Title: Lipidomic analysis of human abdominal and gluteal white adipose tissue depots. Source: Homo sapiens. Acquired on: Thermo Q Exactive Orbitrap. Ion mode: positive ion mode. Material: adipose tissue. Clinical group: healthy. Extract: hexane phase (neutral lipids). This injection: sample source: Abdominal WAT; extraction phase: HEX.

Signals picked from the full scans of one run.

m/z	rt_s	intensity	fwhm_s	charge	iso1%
1097.0606	1575	1.7e5	14	1	86
863.7538	1575	8.8e4	27	-	-
773.2758	1575	8.4e4	22	-	-
950.9126	1578	9.6e5	41	1	64
973.9384	1578	1.2e5	11	-	-
955.8683	1580	3.2e5	41	1	77
819.7289	1580	1.1e5	28	-	-
537.3963	1580	9.3e4	30	-	-
328.3581	1580	9.2e4	28	-	-
894.8871	1583	8.6e5	16	1	63
899.8421	1583	5.1e5	22	1	57
641.5923	1583	8.8e4	25	-	-
1011.8734	1586	8.4e5	16	1	78
934.9187	1586	2.4e5	11	-	-
605.5518	1586	1.2e5	159	-	-
450.3584	1589	1.1e5	30	-	-
1030.9755	1591	8.4e5	16	1	65
1035.9312	1591	3.0e5	14	1	60
261.1112	1591	9.8e4	58	-	-
780.6711	1591	9.6e4	27	-	-
738.6620	1591	9.2e4	36	-	-
475.3106	1591	8.9e4	22	-	-
946.9183	1594	2.7e5	14	1	69
951.8726	1594	1.8e5	11	-	-
536.1666	1594	1.8e5	460	-	-
253.1803	1594	1.3e5	380	-	-
684.8042	1594	1.0e5	49	-	-
974.9497	1597	9.5e5	16	1	62
979.9043	1597	5.0e5	16	1	71
476.3302	1600	9.6e4	19	-	-
615.4873	1600	8.4e4	27	-	-
969.8842	1602	1.2e6	22	1	68
758.2227	1602	2.4e5	513	-	-
1178.1254	1602	1.2e5	16	-	-
985.8583	1602	1.0e5	11	-	-
452.2349	1602	9.6e4	55	-	-
569.4349	1602	9.0e4	36	-	-
914.8226	1602	8.9e4	38	-	-
454.2938	1602	8.5e4	16	-	-
855.8314	1605	5.4e5	16	1	57
478.1796	1605	7.8e4	19	-	-
1009.9153	1608	5.8e5	14	1	71
1173.0891	1608	2.3e5	14	1	73
894.8627	1608	1.6e5	14	-	-
1099.0768	1608	1.4e5	19	-	-
267.2323	1608	1.1e5	393	-	-
948.9339	1611	1.4e6	14	1	63
1049.9471	1611	8.7e5	14	1	77
953.8887	1611	8.1e5	14	1	62
1151.1070	1611	4.9e5	14	1	81
868.8508	1611	2.9e5	16	1	59
625.2381	1611	2.4e5	527	-	-
611.1861	1611	2.0e5	511	-	-
312.3265	1611	1.5e5	490	-	-
265.1804	1611	1.4e5	452	-	-
502.4113	1611	1.1e5	366	-	-
279.1804	1611	1.1e5	391	-	-
1071.0072	1613	3.5e5	14	1	76
288.2538	1613	1.1e5	415	-	-
1125.0914	1616	4.5e5	14	1	73
565.5681	1616	2.1e5	415	-	-
1147.0729	1616	1.8e5	19	-	-
699.2570	1619	2.5e5	513	-	-
601.5214	1619	9.5e4	241	-	-
832.2417	1619	8.1e4	47	-	-
663.4547	1622	7.7e5	574	1	48
482.4061	1622	5.5e5	566	-	-
978.9437	1622	4.3e5	33	1	64
549.5087	1622	3.1e5	426	-	-
772.2748	1622	1.4e5	452	1	70
983.8994	1622	1.3e5	22	-	-
363.3109	1622	8.0e4	19	-	-
922.9178	1624	4.5e5	16	1	63
927.8726	1624	2.8e5	16	1	63
626.2367	1624	1.7e5	471	-	-
537.5369	1624	1.5e5	442	-	-
425.3656	1624	1.3e5	434	-	-
648.4637	1624	1.1e5	199	-	-
340.2934	1624	1.0e5	386	-	-
641.5923	1624	8.8e4	14	-	-
267.1959	1627	6.3e5	527	-	-
1059.0067	1627	4.3e5	14	1	72
273.1853	1627	2.8e5	482	-	-
637.3062	1627	2.1e5	498	-	-
336.3112	1627	1.3e5	439	-	-
799.6804	1627	1.3e5	274	-	-
313.1438	1630	1.5e6	508	-	-
882.7615	1630	1.1e6	368	-	-
369.1256	1630	8.9e5	503	1	26
548.5050	1630	8.2e5	426	-	-
419.3163	1630	7.8e5	500	-	-
853.7270	1630	6.6e5	370	1	58
624.2373	1630	4.5e5	508	-	-
684.2041	1630	3.6e5	508	1	62
447.3476	1630	3.3e5	519	1	32
403.2333	1630	3.1e5	516	-	-
251.2008	1630	3.0e5	524	-	-
654.3330	1630	2.8e5	537	1	36
584.4742	1630	2.3e5	569	-	-
255.2323	1630	1.8e5	482	-	-
256.2639	1630	1.8e5	495	-	-
376.2700	1630	1.7e5	436	-	-
550.2188	1630	1.1e5	161	-	-
282.2796	1630	1.1e5	177	-	-
740.6772	1630	1.0e5	135	-	-
337.2165	1630	9.1e4	116	-	-
863.7532	1630	8.1e4	14	-	-
327.0785	1633	1.6e6	503	-	-
371.3162	1633	1.1e6	519	-	-
855.7420	1633	8.8e5	375	-	-
331.0026	1633	5.1e5	495	-	-
419.2478	1633	3.7e5	579	-	-
512.4167	1633	3.6e5	590	-	-
610.1854	1633	3.4e5	527	-	-
284.9617	1633	3.3e5	393	-	-
328.0119	1633	1.8e5	476	-	-
699.5977	1633	1.1e5	54	-	-
283.8402	1633	8.9e4	27	-	-
889.8067	1633	8.7e4	71	-	-
363.2534	1635	1.6e5	458	-	-
839.8360	1635	1.4e5	11	-	-
315.2535	1635	1.3e5	404	-	-
291.8720	1635	1.0e5	169	-	-
1032.9908	1638	3.7e5	16	1	88
1127.1069	1638	2.1e5	13	1	72
1179.1382	1638	2.0e5	13	1	84
1037.9467	1638	1.4e5	11	-	-
992.9595	1641	9.9e5	19	1	69
879.7433	1641	9.3e5	362	-	-
452.3227	1641	8.2e5	595	-	-
997.9152	1641	3.6e5	19	1	70
767.6967	1641	1.2e5	220	-	-
268.1993	1641	1.1e5	399	-	-
935.8829	1641	9.7e4	30	-	-
896.7734	1641	9.5e4	57	-	-
935.8062	1641	9.1e4	25	-	-
279.1596	1643	1.7e6	506	1	19
327.0086	1643	1.6e6	500	-	-
1073.0223	1643	8.4e5	13	1	72
613.5608	1643	4.8e5	540	-	-
905.7611	1643	4.8e5	429	-	-
1077.9785	1643	3.1e5	11	1	75
976.9654	1643	3.0e5	11	-	-
825.6960	1643	1.9e5	386	-	-
313.0976	1643	1.9e5	463	-	-
259.1909	1643	1.7e5	482	-	-
870.8652	1643	1.4e5	13	-	-
364.3425	1643	1.2e5	460	-	-
288.9557	1643	1.1e5	350	-	-
558.5106	1643	1.1e5	398	-	-
839.7901	1643	1.0e5	52	-	-
334.8373	1643	9.0e4	94	-	-
283.2268	1643	9.0e4	341	-	-
856.7458	1646	4.8e5	330	-	-
827.7110	1646	4.2e5	338	-	-
1153.1225	1646	3.4e5	24	1	83
251.0006	1646	3.1e5	468	-	-
422.3271	1646	2.0e5	322	-	-
411.1728	1646	1.8e5	484	-	-
1175.1038	1646	1.6e5	19	1	75
450.3585	1646	1.3e5	168	-	-
459.3030	1646	1.3e5	396	-	-
257.0999	1646	1.1e5	396	-	-
929.8369	1646	9.4e4	24	-	-
811.7594	1646	9.2e4	105	-	-
835.7622	1646	9.1e4	19	-	-
358.2010	1646	8.4e4	19	-	-
284.2952	1649	4.3e5	563	-	-
647.4600	1649	2.5e5	460	-	-
446.2756	1654	1.5e6	598	-	-
1047.0069	1654	1.0e6	16	1	77
1051.9621	1654	3.6e5	16	1	71
267.1724	1654	2.0e5	516	-	-
263.0819	1654	1.2e5	324	-	-
1006.9754	1654	1.2e5	22	-	-
335.2212	1654	9.4e4	315	-	-
552.5077	1657	7.9e4	38	-	-
372.3199	1659	2.7e5	468	-	-
417.8182	1659	9.6e4	16	-	-
672.7783	1659	8.9e4	24	-	-
392.7961	1659	7.8e4	72	-	-
433.3320	1662	1.9e5	474	-	-
264.8530	1662	1.0e5	30	-	-
272.2588	1668	6.8e5	587	-	-
420.3196	1668	2.3e5	503	-	-
686.2027	1668	1.8e5	474	-	-
285.2428	1668	1.5e5	511	-	-
1061.0222	1668	1.5e5	11	-	-
359.8594	1668	1.1e5	244	-	-
404.3013	1668	1.0e5	361	-	-
437.3464	1668	9.6e4	13	-	-
476.3300	1668	8.5e4	94	-	-
935.8065	1668	7.9e4	21	-	-
418.2442	1670	1.3e6	600	-	-
1020.9911	1670	2.3e5	19	1	58
846.4861	1670	7.6e4	37	-	-
764.6776	1670	6.9e4	24	-	-
1101.0532	1673	2.2e5	11	-	-
592.5421	1673	1.2e5	369	-	-
460.3642	1673	1.0e5	371	-	-
258.1366	1673	8.2e4	30	-	-
277.1287	1676	2.3e5	516	-	-
926.8171	1676	8.4e4	24	-	-
453.3987	1676	8.3e4	35	-	-
831.7338	1676	7.5e4	46	-	-
401.2181	1678	1.4e5	442	-	-
550.4923	1678	8.6e4	43	-	-
314.1472	1681	3.2e5	466	-	-
281.8432	1681	7.1e4	19	-	-
1075.0386	1684	2.9e5	13	1	69
275.2586	1684	1.9e5	498	-	-
270.2148	1686	7.6e4	13	-	-
738.6618	1686	7.5e4	24	-	-
328.0819	1689	3.2e5	484	-	-
475.3106	1689	1.0e5	339	-	-
541.4516	1689	7.1e4	32	-	-
419.8152	1689	7.0e4	29	-	-
557.4460	1692	9.3e4	189	-	-
361.8564	1692	7.0e4	40	-	-
614.5668	1694	1.2e5	458	-	-
252.0506	1694	1.2e5	366	-	-
429.8441	1694	1.1e5	352	-	-
329.0055	1697	1.5e6	506	1	12
402.8251	1697	1.8e5	382	-	-
274.8817	1697	1.3e5	363	-	-
826.6995	1697	1.2e5	277	-	-
442.3706	1697	1.2e5	363	-	-
497.4252	1697	1.1e5	355	-	-
668.5472	1697	8.3e4	19	-	-
701.2552	1697	7.6e4	51	-	-
289.2742	1700	1.4e5	420	-	-
258.1364	1700	8.9e4	37	-	-
260.9494	1700	8.6e4	13	-	-
582.5105	1700	7.4e4	29	-	-
528.4264	1702	8.3e4	56	-	-
801.6958	1705	2.3e5	253	1	54
898.7357	1708	1.2e5	367	-	-
552.1979	1708	1.1e5	344	-	-
773.2757	1708	9.0e4	128	-	-
464.3749	1708	8.9e4	21	-	-
420.3330	1708	8.1e4	48	-	-
326.2331	1710	8.7e4	59	-	-
586.5420	1713	2.1e5	529	-	-
276.8789	1713	9.4e4	56	-	-
488.9568	1713	8.1e4	21	-	-
500.3955	1713	7.7e4	32	-	-
829.7266	1715	6.8e5	16	1	59
468.8159	1715	1.7e5	361	-	-
255.1959	1715	7.4e4	16	-	-
309.2053	1718	2.5e5	477	-	-
895.7169	1718	1.2e5	242	-	-
270.2147	1718	6.9e4	43	-	-
251.0472	1721	7.8e5	519	-	-
923.7454	1721	1.2e5	319	-	-
285.2065	1721	7.7e4	69	-	-
858.7611	1723	3.4e5	16	-	-
470.8127	1723	1.6e5	361	-	-
751.6290	1723	8.0e4	45	-	-
332.8403	1726	1.0e5	179	-	-
341.0941	1726	8.9e4	157	-	-
615.4871	1729	1.1e5	314	-	-
437.3465	1729	9.3e4	120	-	-
285.2986	1731	9.7e4	262	-	-
619.3531	1731	9.0e4	40	-	-
299.1471	1731	7.7e4	45	-	-
627.5403	1731	7.5e4	11	-	-
286.9587	1737	3.5e5	399	-	-
427.8472	1737	1.6e5	426	-	-
363.1722	1737	1.1e5	207	-	-
416.3547	1737	7.6e4	13	-	-
426.2188	1739	7.4e4	24	-	-
871.7149	1745	8.0e4	21	-	-
273.2622	1750	1.3e5	452	-	-
258.1364	1753	9.8e4	34	-	-
550.4921	1753	7.5e4	13	-	-
793.6766	1753	6.8e4	24	-	-
328.3579	1755	1.1e5	358	-	-
371.1017	1758	9.7e4	287	-	-
286.9076	1758	9.4e4	37	-	-
738.6616	1761	9.0e4	77	-	-
371.3271	1763	8.2e4	149	-	-
846.4857	1769	8.9e4	29	-	-
641.5919	1771	1.1e5	330	-	-
699.5974	1771	9.4e4	186	-	-
478.9280	1771	7.8e4	29	-	-
740.6769	1771	7.1e4	37	-	-
287.2222	1774	1.2e5	380	-	-
263.2374	1774	1.2e5	423	-	-
751.6293	1774	8.5e4	88	-	-
701.2549	1774	7.9e4	40	-	-
844.7415	1774	7.3e4	19	-	-
400.8281	1777	2.1e5	361	-	-
270.2796	1777	1.6e5	391	-	-
832.2414	1777	8.7e4	24	-	-
420.9689	1777	7.7e4	19	-	-
342.8692	1779	3.0e5	420	-	-
538.8005	1779	1.5e5	355	-	-
612.1837	1779	1.4e5	463	-	-
563.8225	1779	1.3e5	352	-	-
251.1632	1779	9.4e4	268	-	-
255.1595	1779	9.1e4	329	-	-
337.2164	1779	9.0e4	82	-	-
326.2331	1779	9.0e4	34	-	-
336.2385	1779	8.4e4	61	-	-
285.2065	1779	8.2e4	24	-	-
294.2409	1779	7.9e4	40	-	-
633.8075	1779	7.9e4	21	-	-
420.3331	1779	7.7e4	27	-	-
334.8373	1785	8.8e4	69	-	-
575.8482	1785	8.2e4	50	-	-
317.1155	1785	8.0e4	53	-	-
476.3300	1785	7.6e4	58	-	-
495.8348	1787	1.4e5	407	-	-
665.4617	1787	9.0e4	82	-	-
648.4637	1787	8.0e4	13	-	-
536.8035	1790	1.6e5	361	-	-
604.7910	1790	1.4e5	358	-	-
644.4949	1795	1.3e5	396	-	-
257.1363	1795	8.4e4	40	-	-
549.4143	1798	1.5e5	452	-	-
453.3987	1798	9.2e4	130	-	-
741.6439	1800	7.0e4	48	-	-
267.1581	1803	8.6e4	200	-	-
333.3004	1806	1.0e5	382	-	-
672.7782	1808	1.3e5	260	-	-
917.8001	1808	9.1e4	56	-	-
420.9687	1808	7.8e4	19	-	-
497.8318	1811	1.0e5	197	-	-
371.8852	1811	6.9e4	32	-	-
410.8570	1814	6.1e5	410	-	-
363.1721	1814	9.4e4	16	-	-
557.8643	1814	8.6e4	27	-	-
550.4920	1814	7.8e4	64	-	-
931.8533	1816	7.9e4	27	-	-
293.1733	1822	1.1e5	306	-	-
565.8195	1822	9.0e4	149	-	-
550.2187	1822	8.7e4	72	-	-
713.6133	1822	8.3e4	16	-	-
493.3511	1824	1.6e5	418	-	-
294.2408	1824	8.9e4	32	-	-
303.1583	1824	7.3e4	27	-	-
394.3024	1827	2.3e5	420	-	-
265.2167	1827	1.6e5	498	-	-
378.9011	1827	8.8e4	29	-	-
464.9124	1827	8.3e4	88	-	-
362.2261	1827	8.0e4	50	-	-
470.3336	1830	9.5e4	210	-	-
889.7694	1830	8.1e4	29	-	-
478.9279	1830	7.8e4	21	-	-
344.8662	1832	2.0e5	410	-	-
648.4637	1832	8.2e4	42	-	-
767.6965	1838	8.3e4	64	-	-
638.3101	1838	7.8e4	19	-	-
640.5870	1840	2.3e5	537	-	-
619.3530	1840	1.0e5	154	-	-
289.1782	1840	9.0e4	189	-	-
369.8884	1843	2.3e5	460	-	-
878.7369	1843	1.4e5	423	-	-
702.5376	1843	1.1e5	338	-	-
838.7497	1843	8.3e4	72	-	-
371.3272	1843	7.6e4	27	-	-
687.2027	1843	7.6e4	24	-	-
412.8539	1846	3.9e5	418	-	-
380.3377	1846	2.4e5	579	-	-
557.4459	1846	8.6e4	77	-	-
426.2188	1846	7.4e4	69	-	-
893.7997	1848	1.7e5	463	-	-
919.8153	1848	8.5e4	77	-	-
282.2795	1851	7.8e4	40	-	-
889.7690	1851	7.6e4	29	-	-
275.2009	1851	7.4e4	21	-	-
954.7566	1854	8.5e4	56	-	-
425.1351	1854	8.4e4	178	-	-
469.3299	1856	2.5e5	415	-	-
530.4066	1856	1.1e5	291	-	-
478.9278	1856	8.8e4	58	-	-
420.3330	1856	7.9e4	53	-	-
553.4608	1859	1.1e5	300	-	-
625.8513	1862	7.9e4	29	-	-
326.2330	1862	7.4e4	19	-	-
605.5514	1862	7.1e4	16	-	-
337.2738	1862	6.9e4	24	-	-
352.2467	1862	6.7e4	27	-	-
469.3938	1864	1.2e5	399	-	-
252.9976	1870	2.2e5	490	-	-
521.3825	1872	2.8e5	444	-	-
628.5001	1872	1.3e5	380	-	-
464.9123	1872	9.5e4	101	-	-
614.8196	1875	3.7e5	276	-	-
284.9106	1875	2.5e5	452	-	-
606.7880	1875	1.3e5	328	-	-
454.2936	1875	1.3e5	300	-	-
587.5468	1875	1.1e5	423	-	-
450.8964	1875	1.1e5	228	-	-
699.7972	1875	9.7e4	260	-	-
923.7443	1875	9.5e4	29	-	-
480.8415	1877	3.1e5	347	-	-
548.8293	1877	2.9e5	303	-	-
752.7916	1877	1.7e5	226	-	-
631.8099	1877	1.1e5	303	-	-
